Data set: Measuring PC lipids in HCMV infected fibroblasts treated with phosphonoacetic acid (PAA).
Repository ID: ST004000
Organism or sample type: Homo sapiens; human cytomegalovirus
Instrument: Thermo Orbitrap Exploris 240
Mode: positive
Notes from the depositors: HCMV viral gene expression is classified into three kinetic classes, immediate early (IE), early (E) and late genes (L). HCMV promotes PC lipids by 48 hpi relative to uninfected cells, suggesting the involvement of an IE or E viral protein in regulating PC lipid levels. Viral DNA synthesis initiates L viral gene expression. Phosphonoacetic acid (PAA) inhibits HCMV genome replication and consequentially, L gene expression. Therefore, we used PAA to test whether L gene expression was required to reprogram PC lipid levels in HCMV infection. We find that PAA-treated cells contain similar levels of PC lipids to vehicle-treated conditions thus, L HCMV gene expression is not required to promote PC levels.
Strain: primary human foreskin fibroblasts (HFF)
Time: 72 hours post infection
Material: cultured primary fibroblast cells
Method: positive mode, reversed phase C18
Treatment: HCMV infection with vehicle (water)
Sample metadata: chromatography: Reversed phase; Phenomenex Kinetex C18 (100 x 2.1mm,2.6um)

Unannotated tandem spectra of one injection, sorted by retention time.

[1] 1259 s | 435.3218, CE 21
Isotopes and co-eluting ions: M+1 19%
67.874 [0.224] 69.732 [0.219] 69.849 [0.226] 405.315 [0.221] 435.326 [1.000]

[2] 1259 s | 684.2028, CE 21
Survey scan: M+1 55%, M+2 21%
131.029 [0.049] 149.045 [0.074] 190.101 [0.046] 221.085 [0.094] 225.043 [0.098] 281.052 [0.069] 299.062 [0.063] 341.018 [0.149] 355.071 [0.257] 359.028 [0.248] 429.088 [0.492] 562.518 [0.046] 684.203 [1.000]

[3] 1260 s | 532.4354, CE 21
142.123 [1.000] 288.265 [0.184] 293.842 [0.182] 311.863 [0.201] 342.088 [0.194] 432.830 [0.209]

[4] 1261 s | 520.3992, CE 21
77.998 [0.853] 80.932 [0.911] 80.970 [0.943] 133.098 [1.000] 199.032 [0.940] 485.713 [0.785]

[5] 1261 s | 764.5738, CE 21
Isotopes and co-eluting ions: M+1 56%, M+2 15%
102.128 [1.000] 764.574 [0.347]

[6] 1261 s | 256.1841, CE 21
88.076 [0.007] 125.107 [0.007] 194.009 [0.041] 256.184 [1.000]

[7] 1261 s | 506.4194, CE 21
72.951 [0.536] 84.017 [0.452] 88.112 [0.608] 102.128 [1.000] 116.107 [0.708] 121.092 [0.427] 127.074 [0.416] 154.057 [0.488] 156.853 [0.522] 243.809 [0.482] 389.977 [0.503]

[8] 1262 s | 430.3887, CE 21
58.894 [0.070] 60.081 [0.124] 64.977 [0.148] 98.984 [0.117] 134.153 [0.062] 143.109 [0.061] 158.964 [1.000] 172.845 [0.061] 205.175 [0.062] 225.018 [0.065] 248.040 [0.075] 322.879 [0.063] 372.728 [0.066] 414.947 [0.063]

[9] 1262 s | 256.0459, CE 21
125.107 [0.087] 157.079 [0.089] 194.009 [0.665] 256.046 [1.000]

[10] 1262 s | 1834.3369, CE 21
182.976 [0.751] 191.640 [0.985] 197.626 [0.760] 244.686 [0.686] 258.348 [0.816] 309.626 [0.885] 389.448 [0.793] 463.449 [0.733] 757.497 [0.838] 1429.156 [0.903] 1446.968 [1.000]

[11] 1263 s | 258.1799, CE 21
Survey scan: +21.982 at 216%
65.961 [0.026] 165.878 [0.036] 174.926 [0.027] 196.005 [0.053] 242.785 [0.029] 258.179 [1.000]

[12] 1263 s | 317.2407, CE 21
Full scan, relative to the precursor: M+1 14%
89.016 [0.059] 102.128 [1.000] 118.921 [0.060]

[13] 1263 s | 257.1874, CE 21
55.005 [0.008] 89.996 [0.010] 96.876 [0.008] 130.982 [0.008] 142.163 [0.008] 195.013 [0.020] 196.005 [0.011] 202.878 [0.009] 257.188 [1.000]

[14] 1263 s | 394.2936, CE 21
66.066 [0.299] 209.117 [1.000] 280.010 [0.266] 305.773 [0.268] 394.296 [0.312]

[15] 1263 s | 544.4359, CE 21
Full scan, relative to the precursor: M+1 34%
67.983 [0.885] 140.874 [0.792] 142.186 [0.927] 226.795 [0.762] 227.084 [0.867] 349.889 [0.819] 378.357 [1.000]

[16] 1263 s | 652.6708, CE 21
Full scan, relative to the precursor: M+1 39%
88.112 [1.000] 147.011 [0.141] 231.875 [0.137] 294.851 [0.144] 593.662 [0.139]

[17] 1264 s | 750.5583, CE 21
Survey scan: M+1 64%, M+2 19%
88.112 [1.000] 750.558 [0.551]

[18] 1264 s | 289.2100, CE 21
69.089 [0.084] 88.112 [1.000] 152.142 [0.093] 213.106 [0.089]

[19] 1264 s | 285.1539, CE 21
110.098 [0.060] 116.966 [0.368] 119.920 [0.078] 135.004 [0.075] 159.013 [0.570] 201.060 [0.431] 241.092 [0.297] 243.107 [0.851] 285.154 [1.000]

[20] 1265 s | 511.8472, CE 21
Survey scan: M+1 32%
89.060 [1.000] 170.836 [0.423] 267.797 [0.442] 327.201 [0.408] 388.188 [0.457]

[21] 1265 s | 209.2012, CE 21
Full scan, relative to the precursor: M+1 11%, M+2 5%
149.023 [0.038] 167.034 [0.007] 209.201 [1.000]

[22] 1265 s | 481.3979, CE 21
133.086 [0.046] 158.964 [0.052] 177.111 [0.040] 273.741 [0.032] 283.175 [0.147] 318.792 [0.210] 336.802 [0.048] 363.789 [1.000] 381.800 [0.362] 414.704 [0.040] 422.840 [0.583] 423.846 [0.066] 440.850 [0.063] 474.759 [0.035]

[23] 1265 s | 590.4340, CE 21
72.067 [0.137] 75.925 [0.140] 102.128 [1.000] 183.924 [0.133] 330.844 [0.313] 588.793 [0.155] 590.427 [0.252]

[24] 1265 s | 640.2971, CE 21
73.009 [0.140] 102.128 [1.000] 203.085 [0.734] 249.075 [0.167] 259.326 [0.153] 307.269 [0.166] 340.748 [0.160] 382.271 [0.167] 384.206 [0.149] 402.221 [0.144] 549.607 [0.161]

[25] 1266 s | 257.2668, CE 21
50.020 [0.009] 59.949 [0.008] 109.043 [0.009] 182.135 [0.010] 195.013 [0.031] 196.005 [0.021] 257.267 [1.000]

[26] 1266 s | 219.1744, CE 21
49.050 [0.023] 61.060 [0.022] 177.091 [0.023] 219.174 [1.000]

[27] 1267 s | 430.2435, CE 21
60.081 [0.246] 64.977 [0.157] 98.984 [0.082] 128.091 [0.070] 158.964 [1.000] 199.205 [0.070] 236.037 [0.069] 307.018 [0.067] 312.103 [0.063] 339.031 [0.068] 360.029 [0.073] 383.237 [0.067] 390.846 [0.066] 430.242 [0.679]

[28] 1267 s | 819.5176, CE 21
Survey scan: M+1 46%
96.982 [0.407] 147.181 [0.426] 156.174 [1.000] 191.126 [0.339] 274.094 [0.412] 289.347 [0.433] 446.321 [0.461]

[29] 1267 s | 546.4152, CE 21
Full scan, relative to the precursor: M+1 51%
76.068 [0.253] 156.138 [1.000] 433.024 [0.282] 502.281 [0.260]

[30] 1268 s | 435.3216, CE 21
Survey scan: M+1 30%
62.088 [0.178] 74.923 [0.220] 92.061 [0.256] 180.010 [0.205] 183.168 [0.206] 276.207 [0.204] 295.979 [0.203] 309.683 [0.227] 435.327 [1.000]

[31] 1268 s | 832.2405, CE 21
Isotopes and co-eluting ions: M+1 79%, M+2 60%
105.052 [0.059] 148.896 [0.065] 149.045 [0.084] 221.085 [0.117] 271.219 [0.075] 281.051 [0.120] 299.062 [0.237] 341.019 [0.071] 355.070 [0.599] 359.028 [0.091] 415.037 [0.131] 462.708 [0.063] 815.393 [0.060] 832.239 [1.000]

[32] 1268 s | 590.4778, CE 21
68.920 [0.147] 97.917 [0.139] 102.128 [1.000] 209.783 [0.130] 232.079 [0.134] 317.935 [0.154] 342.838 [0.152]

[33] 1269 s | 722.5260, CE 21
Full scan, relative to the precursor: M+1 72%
140.018 [0.023] 259.184 [0.024] 285.250 [0.023] 462.248 [0.023] 495.267 [0.090] 517.039 [0.027] 551.328 [0.186] 607.391 [0.268] 663.453 [0.378] 664.453 [0.039] 722.527 [1.000]

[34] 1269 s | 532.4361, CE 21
62.708 [0.227] 79.687 [0.212] 88.251 [0.209] 95.481 [0.210] 100.018 [0.190] 142.123 [1.000] 368.194 [0.219]

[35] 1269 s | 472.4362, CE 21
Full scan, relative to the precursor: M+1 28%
102.025 [0.279] 102.128 [1.000] 107.235 [0.277] 109.275 [0.309] 177.771 [0.294] 269.593 [0.294] 305.528 [0.283] 469.524 [0.309]

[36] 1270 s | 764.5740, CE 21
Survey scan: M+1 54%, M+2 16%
102.128 [1.000] 764.574 [0.375]

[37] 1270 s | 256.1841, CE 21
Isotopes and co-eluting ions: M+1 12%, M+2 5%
125.107 [0.007] 194.009 [0.040] 256.184 [1.000]

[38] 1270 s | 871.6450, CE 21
174.066 [0.082] 209.201 [1.000] 275.324 [0.092] 282.807 [0.074] 301.293 [0.077] 836.541 [0.072]

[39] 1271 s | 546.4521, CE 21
64.977 [0.442] 156.138 [1.000] 327.831 [0.384] 351.945 [0.382] 492.026 [0.440]

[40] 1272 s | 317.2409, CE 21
76.110 [0.077] 102.128 [1.000] 203.085 [0.351] 269.262 [0.083] 281.286 [0.082] 304.812 [0.094] 306.232 [0.066]

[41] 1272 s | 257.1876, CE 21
195.012 [0.015] 196.006 [0.012] 238.262 [0.008] 257.188 [1.000]

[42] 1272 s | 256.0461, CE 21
125.107 [0.112] 157.079 [0.091] 194.009 [0.715] 256.046 [1.000]

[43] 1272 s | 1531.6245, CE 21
164.484 [0.795] 173.056 [0.895] 210.914 [0.907] 335.757 [0.924] 340.694 [1.000] 366.726 [0.970]

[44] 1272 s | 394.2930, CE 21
61.008 [0.213] 70.028 [0.201] 91.858 [0.204] 163.802 [0.210] 177.973 [0.249] 203.085 [1.000] 209.117 [0.396] 221.883 [0.213] 391.301 [0.212]

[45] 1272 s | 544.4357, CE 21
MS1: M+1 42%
64.978 [0.887] 118.991 [0.946] 154.159 [1.000] 227.083 [0.945] 232.099 [0.818] 232.841 [0.684] 240.033 [0.849] 270.026 [0.777] 270.045 [0.816] 398.182 [0.839] 490.360 [0.945] 521.698 [0.798]

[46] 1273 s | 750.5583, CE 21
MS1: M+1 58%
88.112 [1.000] 750.558 [0.592]

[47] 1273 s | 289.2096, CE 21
88.112 [1.000] 149.918 [0.101] 267.337 [0.109] 273.955 [0.108]

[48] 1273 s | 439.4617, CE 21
106.029 [0.983] 133.086 [0.915] 185.913 [0.938] 193.055 [1.000] 285.198 [0.898]

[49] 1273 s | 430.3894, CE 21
57.085 [0.071] 60.081 [0.141] 62.015 [0.071] 64.977 [0.198] 65.965 [0.060] 98.984 [0.117] 158.964 [1.000] 163.072 [0.068] 287.801 [0.069] 307.022 [0.076] 360.027 [0.103] 430.389 [0.139]

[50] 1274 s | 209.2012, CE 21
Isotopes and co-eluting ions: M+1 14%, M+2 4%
149.023 [0.042] 167.034 [0.005] 209.201 [1.000]

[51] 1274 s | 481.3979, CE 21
102.016 [0.032] 283.175 [0.167] 318.792 [0.161] 319.800 [0.078] 336.803 [0.040] 363.790 [1.000] 381.800 [0.389] 422.839 [0.661] 423.845 [0.055] 440.849 [0.044]

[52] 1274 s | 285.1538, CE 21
80.948 [0.064] 116.966 [0.273] 159.013 [0.534] 186.884 [0.074] 199.044 [0.097] 201.060 [0.625] 235.063 [0.074] 241.091 [0.274] 243.107 [0.868] 285.154 [1.000]

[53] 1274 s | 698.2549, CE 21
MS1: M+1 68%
74.097 [0.242] 102.128 [0.210] 127.871 [0.189] 137.016 [0.181] 167.914 [0.192] 221.084 [0.577] 225.042 [0.277] 239.096 [0.383] 295.104 [0.360] 299.061 [0.270] 369.124 [0.250] 620.266 [0.205] 651.183 [0.178] 698.255 [1.000]

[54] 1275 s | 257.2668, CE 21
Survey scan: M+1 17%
98.018 [0.011] 195.012 [0.030] 248.239 [0.010] 257.267 [1.000]

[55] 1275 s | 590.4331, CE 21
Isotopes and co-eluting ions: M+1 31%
92.879 [0.136] 102.128 [1.000] 330.845 [0.144] 381.067 [0.128]

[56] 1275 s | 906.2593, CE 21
120.098 [0.149] 221.084 [0.205] 355.071 [0.186] 360.422 [0.150] 407.682 [0.152] 415.396 [0.155] 429.092 [0.340] 438.947 [0.178] 506.033 [0.160] 634.852 [0.145] 771.101 [0.146] 906.256 [1.000]

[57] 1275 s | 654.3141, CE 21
71.099 [0.149] 88.112 [1.000] 294.937 [0.175] 295.304 [0.160] 315.143 [0.164] 412.180 [0.185]

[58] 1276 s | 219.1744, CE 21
69.996 [0.021] 93.944 [0.021] 207.114 [0.022] 219.174 [1.000]

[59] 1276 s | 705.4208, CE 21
76.874 [0.949] 78.951 [0.863] 130.923 [1.000] 202.059 [0.931] 240.299 [0.835]

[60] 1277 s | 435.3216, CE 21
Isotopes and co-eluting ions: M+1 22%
51.956 [0.326] 413.799 [0.305] 431.800 [0.340] 435.326 [1.000]

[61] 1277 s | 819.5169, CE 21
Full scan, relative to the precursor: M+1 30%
103.080 [0.631] 156.175 [1.000] 179.067 [0.650] 195.765 [0.615] 604.462 [0.585]

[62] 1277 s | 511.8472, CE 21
89.060 [1.000] 108.949 [0.647] 123.002 [0.489] 133.086 [0.742] 171.145 [0.571] 203.104 [0.561] 327.202 [0.726] 406.794 [0.620] 469.798 [0.502]

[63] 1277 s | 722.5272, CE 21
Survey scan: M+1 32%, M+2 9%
80.038 [0.023] 139.064 [0.025] 203.086 [0.127] 288.306 [0.022] 433.215 [0.025] 495.265 [0.105] 551.329 [0.192] 578.736 [0.023] 607.391 [0.285] 608.394 [0.037] 663.454 [0.297] 722.527 [1.000]

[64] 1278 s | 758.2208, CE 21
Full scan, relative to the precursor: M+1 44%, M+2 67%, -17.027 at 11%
149.045 [0.071] 167.056 [0.065] 221.085 [0.075] 225.042 [0.054] 239.095 [0.055] 281.051 [0.141] 299.062 [0.251] 341.018 [0.100] 355.070 [0.096] 359.030 [0.099] 415.037 [0.139] 429.088 [0.117] 503.108 [0.099] 758.222 [1.000]

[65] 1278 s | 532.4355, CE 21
57.763 [0.188] 90.545 [0.197] 121.217 [0.194] 128.119 [0.183] 142.123 [1.000] 323.263 [0.183] 371.650 [0.197]

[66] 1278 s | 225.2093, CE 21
88.112 [0.197] 100.112 [1.000] 102.128 [0.791]

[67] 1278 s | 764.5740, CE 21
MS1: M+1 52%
102.128 [1.000] 764.574 [0.368]

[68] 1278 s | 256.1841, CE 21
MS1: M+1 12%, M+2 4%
125.107 [0.008] 194.009 [0.040] 256.184 [1.000]

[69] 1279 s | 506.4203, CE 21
62.799 [0.773] 71.202 [0.841] 71.218 [0.796] 73.448 [0.831] 75.488 [0.960] 76.718 [0.780] 96.707 [0.920] 116.107 [1.000] 172.441 [0.837] 202.930 [0.823] 257.677 [0.907] 281.529 [0.800] 321.183 [0.818]

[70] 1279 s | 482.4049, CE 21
107.015 [0.044] 133.086 [0.043] 283.175 [0.143] 291.806 [0.048] 318.792 [0.246] 319.799 [0.081] 336.803 [0.054] 363.790 [1.000] 364.791 [0.070] 381.800 [0.387] 422.839 [0.425] 423.846 [0.120] 440.849 [0.081] 482.404 [0.150]

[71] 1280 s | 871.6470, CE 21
91.705 [0.082] 109.453 [0.083] 164.691 [0.082] 209.201 [1.000] 565.066 [0.095]

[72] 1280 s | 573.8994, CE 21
111.012 [0.850] 121.147 [0.802] 157.813 [1.000] 164.837 [0.892] 184.105 [0.795] 228.212 [0.911] 287.297 [0.848] 315.123 [0.903] 331.687 [0.957] 556.166 [0.965]

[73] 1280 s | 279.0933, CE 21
57.070 [0.075] 71.086 [0.092] 149.023 [1.000] 167.034 [0.386] 279.093 [0.135]

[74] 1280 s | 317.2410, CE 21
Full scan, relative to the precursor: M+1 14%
53.994 [0.089] 82.930 [0.096] 93.077 [0.103] 102.128 [1.000] 117.893 [0.099] 133.949 [0.092] 146.086 [0.102]

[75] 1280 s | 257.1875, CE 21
64.923 [0.008] 79.914 [0.008] 80.052 [0.008] 88.076 [0.012] 110.123 [0.009] 125.946 [0.010] 127.876 [0.010] 142.091 [0.009] 195.013 [0.029] 196.005 [0.010] 257.188 [1.000]

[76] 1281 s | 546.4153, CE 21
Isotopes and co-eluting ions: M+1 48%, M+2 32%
109.934 [0.391] 156.139 [1.000] 200.133 [0.402] 237.741 [0.478] 284.782 [0.394]

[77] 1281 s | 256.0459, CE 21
125.107 [0.094] 194.009 [0.605] 256.046 [1.000]

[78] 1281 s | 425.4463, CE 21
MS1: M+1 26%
324.376 [0.495] 365.791 [1.000] 369.280 [0.559] 378.204 [0.466] 383.800 [0.559]

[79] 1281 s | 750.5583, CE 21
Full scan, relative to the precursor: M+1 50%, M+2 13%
88.112 [1.000] 750.558 [0.533]

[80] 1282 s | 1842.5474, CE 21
164.510 [0.880] 175.964 [0.769] 208.202 [0.783] 225.354 [0.766] 231.203 [0.813] 240.296 [0.981] 308.902 [0.803] 509.672 [0.971] 607.968 [1.000] 1161.280 [0.900] 1437.444 [0.914]

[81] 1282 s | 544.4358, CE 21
140.036 [0.207] 158.965 [0.254] 187.238 [0.172] 203.085 [1.000] 208.065 [0.213] 227.082 [0.224] 246.797 [0.188] 324.008 [0.211] 397.251 [0.179] 477.837 [0.241]

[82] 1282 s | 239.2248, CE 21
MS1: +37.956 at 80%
69.918 [0.064] 78.028 [0.076] 102.128 [1.000] 133.086 [0.084]

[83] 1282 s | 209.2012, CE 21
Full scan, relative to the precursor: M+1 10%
149.023 [0.039] 209.201 [1.000]

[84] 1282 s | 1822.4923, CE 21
309.547 [0.810] 757.765 [0.781] 775.489 [0.791] 819.563 [0.796] 904.755 [0.796] 1306.234 [1.000]

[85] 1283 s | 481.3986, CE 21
133.086 [0.041] 158.964 [0.036] 283.175 [0.096] 318.793 [0.232] 319.799 [0.047] 345.774 [0.031] 363.790 [1.000] 381.800 [0.335] 422.839 [0.602] 423.845 [0.036] 440.850 [0.062]

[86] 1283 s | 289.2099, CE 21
57.631 [0.094] 66.143 [0.086] 66.368 [0.085] 67.712 [0.088] 69.586 [0.093] 72.120 [0.088] 77.774 [0.095] 88.112 [1.000] 178.708 [0.089] 183.634 [0.100] 191.626 [0.108] 264.663 [0.087]

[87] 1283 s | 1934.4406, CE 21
165.723 [0.992] 214.785 [0.758] 254.262 [0.744] 492.184 [0.975] 958.160 [0.919] 1007.966 [1.000]

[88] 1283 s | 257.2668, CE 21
58.040 [0.010] 86.019 [0.010] 117.069 [0.010] 125.107 [0.009] 130.982 [0.013] 175.156 [0.009] 195.012 [0.029] 196.006 [0.010] 257.267 [1.000]

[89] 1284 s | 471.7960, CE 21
88.112 [0.731] 102.128 [1.000] 206.031 [0.667] 294.148 [0.777] 401.343 [0.808] 413.265 [0.881]

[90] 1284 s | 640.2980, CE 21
102.128 [1.000] 167.965 [0.165] 213.162 [0.135] 235.981 [0.167] 336.676 [0.151] 538.533 [0.163] 540.839 [0.174]

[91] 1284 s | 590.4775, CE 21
91.871 [0.150] 102.128 [1.000] 152.952 [0.169]
